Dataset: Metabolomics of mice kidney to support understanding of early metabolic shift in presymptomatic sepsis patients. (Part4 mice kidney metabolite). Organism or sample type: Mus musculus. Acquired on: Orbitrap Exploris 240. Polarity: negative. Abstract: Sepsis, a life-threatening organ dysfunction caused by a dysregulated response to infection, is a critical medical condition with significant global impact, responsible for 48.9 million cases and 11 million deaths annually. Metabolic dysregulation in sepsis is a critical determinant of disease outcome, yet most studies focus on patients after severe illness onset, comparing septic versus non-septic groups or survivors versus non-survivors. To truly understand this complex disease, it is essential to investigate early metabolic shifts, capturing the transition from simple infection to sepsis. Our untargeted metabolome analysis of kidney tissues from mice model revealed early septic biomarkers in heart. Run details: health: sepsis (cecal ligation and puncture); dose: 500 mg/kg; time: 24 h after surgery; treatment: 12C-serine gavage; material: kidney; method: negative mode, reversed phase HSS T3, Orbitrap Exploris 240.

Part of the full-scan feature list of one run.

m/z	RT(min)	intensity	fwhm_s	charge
277.842	2.40	8.8e4	4	-
275.845	2.40	7.5e4	4	-
305.932	2.41	1.1e5	4	-
287.871	2.41	9.5e4	4	-
116.929	2.42	3.1e5	6	-
144.923	2.42	2.5e5	3	-
119.908	2.42	1.2e5	4	-
201.957	2.42	1.0e5	3	-
101.934	2.42	7.7e4	4	-
134.865	2.46	2.4e5	7	-
111.020	2.46	9.2e4	2	-
102.934	2.46	6.7e4	4	-
102.949	2.49	2.9e5	86	-
247.003	2.49	2.4e5	5	1
197.808	2.49	2.2e5	9	-
258.182	2.49	1.2e5	4	-
221.842	2.49	1.2e5	89	-
155.874	2.50	2.1e5	7	-
219.845	2.50	2.0e5	31	-
229.874	2.50	1.8e5	31	-
195.811	2.50	1.7e5	7	-
157.872	2.50	1.3e5	6	-
181.995	2.50	1.1e5	4	-
136.863	2.50	9.6e4	7	-
134.988	2.50	8.0e4	121	-
231.871	2.50	6.5e4	42	-
163.847	2.52	3.6e5	9	-
161.850	2.52	2.9e5	15	-
129.867	2.52	1.8e5	29	-
228.846	2.52	1.1e5	11	-
199.805	2.52	1.0e5	9	-
210.879	2.52	7.8e4	15	-
145.881	2.52	6.4e4	27	1
209.834	2.53	2.6e5	10	-
219.863	2.53	2.4e5	12	-
187.874	2.53	2.1e5	27	-
189.871	2.53	1.4e5	17	-
238.875	2.53	1.4e5	16	-
213.873	2.53	1.2e5	15	-
123.878	2.53	1.2e5	13	-
143.884	2.53	1.1e5	16	-
165.844	2.53	1.0e5	16	-
283.856	2.53	9.6e4	15	-
102.934	2.53	7.7e4	6	-
116.929	2.54	2.9e5	11	-
230.843	2.54	7.4e4	11	-
148.879	2.55	1.0e5	40	-
293.885	2.58	1.2e5	28	-
218.939	2.63	2.6e5	4	-
345.966	2.63	2.1e5	4	-
208.910	2.63	1.1e5	4	-
210.958	2.63	9.1e4	5	-
290.010	2.63	8.5e4	4	-
220.936	2.63	8.4e4	4	-
275.906	2.63	7.9e4	5	-
210.907	2.63	6.3e4	4	-
288.877	2.64	5.2e5	4	1
228.968	2.64	2.9e5	5	1
132.868	2.64	2.6e5	10	-
298.906	2.64	2.5e5	5	1
134.865	2.64	2.1e5	7	-
309.989	2.64	1.9e5	4	-
292.871	2.64	1.5e5	4	1
256.894	2.64	1.3e5	4	-
227.960	2.64	1.2e5	5	-
262.015	2.64	1.2e5	4	-
244.963	2.64	1.1e5	4	-
217.931	2.64	1.1e5	4	-
234.934	2.64	1.0e5	5	-
381.943	2.64	8.1e4	4	-
244.004	2.64	7.4e4	4	-
136.863	2.64	7.2e4	10	-
312.911	2.64	6.7e4	4	-
256.963	2.64	6.4e4	5	-
243.062	2.65	2.4e5	5	1
302.136	2.65	7.9e4	5	-
265.890	2.75	9.3e4	28	-
275.919	2.75	8.4e4	28	-
252.916	2.75	7.0e4	20	-
129.936	2.77	4.2e5	7	-
116.929	2.77	3.4e5	10	-
101.934	2.77	9.4e4	3	-
115.921	2.77	7.4e4	5	-
134.895	2.77	7.3e4	3	-
272.958	2.78	1.3e5	4	-
303.913	2.78	9.2e4	28	-
256.963	2.78	6.9e4	4	-
174.041	2.78	6.4e4	4	-
156.030	2.80	2.7e5	5	1
267.146	2.80	1.2e5	5	1
298.906	2.80	9.6e4	4	-
100.934	2.82	2.9e5	5	-
111.020	2.83	1.6e5	19	-
310.932	2.86	2.4e5	5	1
285.931	2.86	1.8e5	5	1
295.960	2.86	9.4e4	5	-
320.961	2.86	7.9e4	5	-
375.971	2.86	7.0e4	5	-
253.965	2.86	6.4e4	5	-
291.920	2.87	2.9e5	5	1
323.903	2.87	1.8e5	5	1
365.942	2.87	1.6e5	6	1
210.044	3.02	8.6e4	5	-
116.929	3.03	3.4e5	20	-
144.923	3.03	2.5e5	11	-
173.926	3.03	2.0e5	14	-
119.908	3.03	1.5e5	9	-
85.947	3.03	1.5e5	15	-
115.921	3.03	9.9e4	8	-
99.926	3.03	7.2e4	10	-
134.895	3.03	6.9e4	8	-
245.114	3.05	4.8e5	5	1
311.974	3.08	1.3e5	5	-
332.031	3.08	1.1e5	5	1
249.007	3.08	1.0e5	5	-
313.971	3.08	6.5e4	4	-
155.874	3.10	1.2e5	19	-
322.003	3.10	1.0e5	5	1
134.865	3.17	1.6e5	13	-
68.996	3.18	5.1e5	8	-
132.868	3.18	2.0e5	13	-
317.937	3.18	1.8e5	5	-
319.934	3.18	1.2e5	5	-
213.981	3.18	7.8e4	4	-
116.035	3.19	4.3e5	4	1
320.903	3.19	2.2e5	4	1
246.954	3.19	1.5e5	4	-
204.960	3.19	1.5e5	5	-
257.819	3.19	1.3e5	7	-
374.042	3.19	1.3e5	4	1
230.025	3.19	1.0e5	4	-
214.989	3.19	8.4e4	5	-
324.897	3.19	7.8e4	4	-
242.984	3.19	7.3e4	5	-
74.025	3.19	6.4e4	4	-
271.956	3.19	6.4e4	4	-
116.929	3.24	2.7e5	9	-
180.900	3.37	1.1e5	120	-
249.091	3.38	1.2e5	4	-
100.934	3.45	4.8e5	22	-
116.929	3.45	3.0e5	8	-
265.890	3.48	1.1e5	37	-
244.130	3.50	1.5e5	5	1
116.929	3.53	2.8e5	6	-
153.913	3.54	1.7e5	57	-
102.934	3.54	8.9e4	13	-
173.093	3.56	2.7e5	5	1
236.930	3.56	1.2e5	111	-
203.104	3.56	7.8e4	4	-
163.941	3.57	2.3e5	120	-
307.856	3.57	1.4e5	98	-
293.885	3.57	1.3e5	38	1
275.919	3.57	1.1e5	37	-
242.887	3.57	6.5e4	36	-
123.878	3.58	1.1e5	46	-
91.912	3.58	9.7e4	70	-
133.907	3.59	1.2e5	74	-
68.996	3.62	4.0e5	3	-
352.853	3.65	8.0e4	71	-
102.949	3.67	2.9e5	81	1
656.715	3.67	1.0e5	35	-
102.934	3.68	7.6e4	6	-
134.047	3.70	1.0e5	5	-
226.900	3.70	7.5e4	56	-
362.875	3.73	7.0e4	91	-
147.030	3.76	2.6e5	7	-
165.005	3.77	3.1e5	5	-
244.130	3.78	3.9e5	5	1
167.021	3.80	4.7e5	5	1
213.918	3.83	8.2e4	6	-
342.997	3.84	3.0e5	4	-
264.981	3.84	3.0e5	4	-
406.104	3.84	2.5e5	3	1
231.020	3.84	2.4e5	4	-
276.018	3.84	2.3e5	5	1
474.092	3.84	1.9e5	4	1
428.086	3.84	1.7e5	4	1
433.948	3.84	1.7e5	4	1
316.109	3.84	1.4e5	3	1
596.882	3.84	1.3e5	5	1
389.003	3.84	1.2e5	5	1
321.015	3.84	1.1e5	4	1
220.991	3.84	1.1e5	4	-
332.968	3.84	1.0e5	5	-
350.070	3.84	1.0e5	3	-
265.989	3.84	9.9e4	3	-
266.978	3.84	9.5e4	5	-
287.987	3.84	8.8e4	4	-
256.948	3.84	8.8e4	4	-
273.015	3.84	7.8e4	4	-
284.026	3.84	7.2e4	4	-
491.194	3.84	6.5e4	3	-
254.952	3.86	1.6e5	6	-
292.926	3.86	6.5e4	6	-
290.929	3.86	6.5e4	6	-
346.056	3.88	6.6e4	6	-
123.902	3.90	1.8e5	64	-
209.834	3.90	1.8e5	9	-
144.923	3.90	1.7e5	7	-
238.875	3.90	1.5e5	9	-
119.908	3.90	1.3e5	5	-
101.934	3.90	7.7e4	5	-
242.887	3.90	7.0e4	9	-
115.921	3.90	6.8e4	5	-
134.895	3.90	6.5e4	3	-
199.899	3.94	2.0e5	50	-
123.878	3.94	1.1e5	9	-
265.890	3.94	1.0e5	9	-
252.916	3.94	9.4e4	9	-
283.856	3.94	7.5e4	8	-
169.907	3.94	7.3e4	11	-
189.871	3.95	1.3e5	9	-
293.885	3.95	1.1e5	8	-
230.115	3.95	8.1e4	5	-
352.853	3.95	7.6e4	7	-
220.909	3.95	7.1e4	11	-
656.715	3.97	1.1e5	7	-
116.929	3.98	3.2e5	21	-
179.936	3.98	1.7e5	109	-
465.787	3.98	1.2e5	73	-
303.913	3.98	1.1e5	9	-
233.931	3.99	1.6e5	140	1
511.792	3.99	1.4e5	105	1
102.934	3.99	8.1e4	14	-
336.859	4.00	1.1e5	58	-
353.060	4.01	2.6e5	6	1
132.868	4.01	2.1e5	11	-
134.865	4.01	1.8e5	11	-
239.903	4.01	1.0e5	79	-
274.859	4.01	8.9e4	46	-
157.872	4.01	7.3e4	14	-
136.863	4.01	6.9e4	11	-
349.868	4.01	6.5e4	8	-
241.083	4.03	3.7e5	4	-
494.217	4.03	2.9e5	4	1
331.078	4.03	2.5e5	5	1
444.011	4.03	2.4e5	5	1
399.065	4.03	1.6e5	6	1
606.944	4.03	1.4e5	6	1
231.054	4.03	1.3e5	4	-
265.015	4.03	1.3e5	6	-
283.077	4.03	1.2e5	4	-
294.088	4.03	1.1e5	4	-
267.012	4.03	9.4e4	6	-
136.910	4.03	9.3e4	29	-
343.031	4.03	8.9e4	6	1
298.050	4.03	8.7e4	6	-
275.044	4.04	3.9e5	6	-
379.218	4.04	3.6e5	3	-
286.081	4.04	3.2e5	5	1
425.224	4.04	1.9e5	3	-
336.235	4.04	1.8e5	3	1
187.109	4.04	1.8e5	5	1
370.195	4.04	1.7e5	3	1
521.382	4.04	1.5e5	3	1
448.212	4.04	1.4e5	4	1
276.052	4.04	1.3e5	4	-
277.041	4.04	1.2e5	6	-
189.040	4.04	1.1e5	4	-
378.229	4.04	7.8e4	4	-
520.375	4.04	6.7e4	3	-
284.066	4.05	2.4e5	5	-
493.211	4.05	9.6e4	3	-
170.871	4.05	7.8e4	82	-
300.992	4.06	6.5e4	6	-
247.003	4.08	9.0e4	7	-
155.874	4.10	1.0e5	21	-
207.837	4.12	4.6e5	6	-
205.840	4.12	4.5e5	6	-
161.850	4.12	1.9e5	6	-
219.863	4.12	1.8e5	6	-
163.847	4.12	1.8e5	6	-
187.874	4.12	1.8e5	6	-
209.834	4.12	1.6e5	6	-
129.867	4.12	1.4e5	6	-
238.875	4.12	1.4e5	6	-
189.871	4.12	1.2e5	6	-
265.890	4.12	1.2e5	5	-
144.923	4.12	1.2e5	6	1
303.913	4.12	1.1e5	6	-
248.904	4.12	1.1e5	6	-
213.873	4.12	1.1e5	6	-
275.919	4.12	9.6e4	6	-
123.878	4.12	8.8e4	6	-
252.916	4.12	8.7e4	5	-
143.884	4.12	8.1e4	6	-
228.846	4.12	7.6e4	6	-
242.888	4.12	7.0e4	6	-
240.872	4.12	6.6e4	5	-
283.856	4.12	6.6e4	6	-
293.885	4.13	1.4e5	5	-
223.902	4.13	1.3e5	7	-
210.879	4.13	7.4e4	6	-
220.909	4.13	6.8e4	6	-
119.908	4.13	6.8e4	4	-
158.908	4.14	9.0e4	30	-
102.934	4.14	7.4e4	26	-
342.997	4.16	2.9e5	8	-
101.941	4.16	1.9e5	131	-
213.918	4.16	7.4e4	5	-
264.981	4.17	3.4e5	7	-
116.929	4.17	2.0e5	9	-
143.935	4.17	1.7e5	64	-
596.882	4.17	1.4e5	8	1
254.952	4.17	1.2e5	8	-
370.161	4.17	1.0e5	6	-
256.949	4.17	8.1e4	7	-
416.167	4.17	7.2e4	5	-
292.000	4.17	6.4e4	7	-
321.015	4.18	2.6e5	7	-
166.051	4.18	2.5e5	6	1
273.015	4.18	1.5e5	7	-
103.920	4.18	1.2e5	8	-
266.978	4.18	1.1e5	7	-
523.032	4.18	7.4e4	6	1
433.948	4.19	4.1e5	7	1
220.991	4.19	3.3e5	5	-
306.080	4.19	1.4e5	5	1
222.988	4.19	1.0e5	5	-
213.010	4.19	1.0e5	5	-
481.165	4.19	8.9e4	5	1
373.076	4.19	8.6e4	5	-
396.076	4.19	7.9e4	5	-
229.025	4.19	6.4e4	5	-
350.070	4.20	4.0e5	5	1
265.989	4.20	3.8e5	5	1
358.103	4.20	3.7e5	5	1
284.025	4.20	3.3e5	5	1
852.300	4.20	2.3e5	4	1
576.283	4.20	2.2e5	3	1
377.151	4.20	1.9e5	4	1
559.181	4.20	1.8e5	5	1
681.970	4.20	1.5e5	5	1
404.109	4.20	1.4e5	5	1
519.038	4.20	1.3e5	4	1
363.107	4.20	1.2e5	5	1
89.941	4.20	1.1e5	5	-
608.122	4.20	1.1e5	5	1
130.087	4.20	1.1e5	5	-
317.021	4.20	1.0e5	5	-
255.960	4.20	1.0e5	5	-
377.089	4.20	9.5e4	5	1
387.943	4.20	9.4e4	7	1
489.199	4.20	8.5e4	4	-
87.925	4.20	8.3e4	7	-
314.114	4.20	7.8e4	5	-
508.184	4.20	7.7e4	4	-
248.023	4.20	7.6e4	4	-
507.037	4.20	6.7e4	4	-
232.028	4.20	6.6e4	4	-
319.036	4.20	6.6e4	6	-
937.389	4.20	6.3e4	3	-
219.081	4.21	1.8e5	4	-
126.881	4.21	8.8e4	8	-
349.868	4.21	7.3e4	7	-
474.092	4.22	5.0e5	7	1
428.086	4.22	3.3e5	7	1
403.087	4.22	1.2e5	3	1
317.998	4.22	9.9e4	4	1
421.948	4.22	8.1e4	7	-
464.063	4.22	7.2e4	7	1
392.945	4.22	6.9e4	8	-
419.082	4.22	6.8e4	5	-
332.968	4.23	1.0e5	4	-
235.076	4.23	9.4e4	4	-
287.987	4.23	9.2e4	8	-
307.969	4.23	7.2e4	4	-
160.842	4.25	1.7e5	7	-
162.839	4.25	1.6e5	5	-
389.003	4.25	1.5e5	4	1
207.837	4.25	1.3e5	3	-
205.840	4.25	1.2e5	3	-
511.792	4.25	6.9e4	4	-
341.984	4.27	9.5e4	3	-
362.042	4.27	8.1e4	3	-
352.013	4.27	7.5e4	3	-
223.902	4.27	7.3e4	10	-
360.062	4.28	9.4e4	3	-
445.139	4.28	6.9e4	3	-
257.914	4.28	6.6e4	10	-
234.956	4.29	2.8e5	4	1
274.973	4.29	2.8e5	3	-
279.954	4.29	2.2e5	4	-
130.051	4.29	1.8e5	3	-
136.028	4.29	1.4e5	3	-
239.903	4.29	1.3e5	10	-
325.959	4.29	1.2e5	4	-
264.945	4.29	1.2e5	4	-
516.925	4.29	7.0e4	3	-
380.886	4.29	6.8e4	5	1
88.040	4.29	6.5e4	4	-
117.019	4.31	5.0e5	3	1
286.189	4.31	2.3e5	3	-
116.929	4.31	2.1e5	6	-
251.913	4.31	1.5e5	3	-
261.942	4.31	1.4e5	3	-
73.030	4.31	7.8e4	4	-
248.904	4.31	7.7e4	10	-
275.919	4.31	6.9e4	9	-
241.884	4.33	1.9e5	4	-
